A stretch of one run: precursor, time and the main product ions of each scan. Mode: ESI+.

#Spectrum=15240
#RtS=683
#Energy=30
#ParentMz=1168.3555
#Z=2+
# MZ,intensity
184.073,1.000
390.325,0.063
487.332,0.061
504.347,0.082
623.505,0.168
709.491,0.077
747.478,0.090
768.541,0.166
806.567,0.216

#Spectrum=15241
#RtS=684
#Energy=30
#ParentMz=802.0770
# MZ,intensity
105.934,0.112
133.923,0.145
146.982,0.130
184.074,1.000
185.076,0.140
286.128,0.135
305.897,0.161

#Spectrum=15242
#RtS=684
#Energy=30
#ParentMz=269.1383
# MZ,intensity
59.064,0.938
69.691,0.885
83.171,1.000
108.554,0.979
109.919,0.864
123.267,0.930
123.676,0.868
129.237,0.787
130.734,0.898

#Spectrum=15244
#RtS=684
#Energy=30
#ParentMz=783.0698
# MZ,intensity
86.097,0.042
184.073,1.000

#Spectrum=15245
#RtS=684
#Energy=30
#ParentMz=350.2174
# MZ,intensity
65.006,0.961
66.452,0.996
99.535,0.906
303.784,1.000

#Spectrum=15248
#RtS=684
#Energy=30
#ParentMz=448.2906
# MZ,intensity
157.830,0.848
175.650,1.000

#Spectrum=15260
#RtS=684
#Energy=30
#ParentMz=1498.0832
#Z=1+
# MZ,intensity
167.951,0.059
184.073,1.000
245.276,0.051
465.416,0.056
623.498,0.065
746.570,0.095
807.578,0.066

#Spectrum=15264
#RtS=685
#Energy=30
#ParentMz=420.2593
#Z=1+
# MZ,intensity
68.777,0.991
71.445,0.766
73.398,0.963
78.239,0.941
92.369,0.795
103.660,0.982
109.352,0.954
186.977,0.904
341.524,0.929
383.072,1.000

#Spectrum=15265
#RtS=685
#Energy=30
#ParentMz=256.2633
# MZ,intensity
58.956,0.158
144.333,0.177
163.480,0.156
196.402,0.145
256.264,1.000

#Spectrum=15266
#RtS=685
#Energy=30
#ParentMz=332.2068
# MZ,intensity
92.707,1.000
96.490,0.930
106.400,0.824
116.231,0.860
205.656,0.931

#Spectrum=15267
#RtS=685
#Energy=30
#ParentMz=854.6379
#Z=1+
# MZ,intensity
184.073,1.000
458.112,0.062
498.730,0.064
607.099,0.067
617.707,0.067

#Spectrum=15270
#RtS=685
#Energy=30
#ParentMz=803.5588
# MZ,intensity
86.096,0.091
96.073,0.083
182.016,0.083
184.073,1.000
216.804,0.077
502.329,0.135
504.345,0.244

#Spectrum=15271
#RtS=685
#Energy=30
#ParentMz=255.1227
# MZ,intensity
93.981,0.859
95.506,0.876
96.108,0.846
119.087,1.000
150.518,0.822
190.250,1.000

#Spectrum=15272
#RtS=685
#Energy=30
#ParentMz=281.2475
# MZ,intensity
53.153,0.877
87.837,0.899
113.304,0.828
164.508,0.794
167.321,0.784
256.991,1.000

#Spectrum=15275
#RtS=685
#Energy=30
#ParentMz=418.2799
# MZ,intensity
82.079,0.864
92.881,0.976
280.125,0.839
358.265,1.000

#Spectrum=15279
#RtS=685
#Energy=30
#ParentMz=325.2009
# MZ,intensity
50.019,0.855
63.201,0.818
69.662,1.000
86.283,0.887
117.477,0.843
188.529,0.884

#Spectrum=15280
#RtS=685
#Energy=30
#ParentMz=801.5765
# MZ,intensity
101.352,0.183
101.765,0.145
102.728,0.157
125.652,0.147
132.869,0.154
184.073,1.000
691.843,0.172

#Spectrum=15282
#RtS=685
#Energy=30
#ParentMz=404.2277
# MZ,intensity
54.375,0.588
80.021,0.723
88.112,1.000
255.584,0.685
345.577,0.671

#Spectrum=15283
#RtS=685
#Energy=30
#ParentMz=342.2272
# MZ,intensity
88.112,1.000
205.191,0.858
231.223,0.884
322.494,0.900

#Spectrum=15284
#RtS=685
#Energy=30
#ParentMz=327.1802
# MZ,intensity
71.080,0.988
71.727,0.863
73.268,0.968
81.346,1.000
95.349,0.953
97.073,0.887
225.628,0.873

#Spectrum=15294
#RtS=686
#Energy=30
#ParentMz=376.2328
# MZ,intensity
53.685,0.915
74.098,1.000
76.155,0.933
139.116,0.974

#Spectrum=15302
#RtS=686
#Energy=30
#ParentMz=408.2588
# MZ,intensity
76.364,0.896
123.682,0.978
249.168,0.944
304.344,1.000

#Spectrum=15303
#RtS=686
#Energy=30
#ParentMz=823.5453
# MZ,intensity
86.096,0.043
184.073,1.000
185.076,0.099

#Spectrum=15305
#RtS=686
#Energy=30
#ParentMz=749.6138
# MZ,intensity
184.073,1.000
185.077,0.309
186.078,0.195

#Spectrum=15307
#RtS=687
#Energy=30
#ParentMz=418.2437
# MZ,intensity
67.942,0.843
78.075,0.732
78.101,0.810
175.092,0.814
283.124,1.000
312.039,0.807

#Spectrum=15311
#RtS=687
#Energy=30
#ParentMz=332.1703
# MZ,intensity
55.023,0.791
97.968,0.811
180.155,1.000
197.209,0.994

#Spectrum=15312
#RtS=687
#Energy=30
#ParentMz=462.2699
# MZ,intensity
88.112,0.649
102.127,1.000
174.227,0.673
261.210,0.626
427.251,0.647

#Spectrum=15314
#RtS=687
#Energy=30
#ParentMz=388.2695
# MZ,intensity
51.312,0.356
88.112,1.000
99.589,0.341
103.306,0.322
180.362,0.344
202.331,0.305
208.954,0.308
237.833,0.358

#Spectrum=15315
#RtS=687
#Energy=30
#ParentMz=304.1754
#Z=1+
# MZ,intensity
68.653,0.757
97.747,0.792
115.226,0.825
115.236,0.915
170.336,1.000
274.646,0.751

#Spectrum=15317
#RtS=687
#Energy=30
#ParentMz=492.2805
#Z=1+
# MZ,intensity
102.128,0.810
228.838,0.905
366.163,0.874
399.037,1.000

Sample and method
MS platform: Thermo Orbitrap ID-X Tribrid
This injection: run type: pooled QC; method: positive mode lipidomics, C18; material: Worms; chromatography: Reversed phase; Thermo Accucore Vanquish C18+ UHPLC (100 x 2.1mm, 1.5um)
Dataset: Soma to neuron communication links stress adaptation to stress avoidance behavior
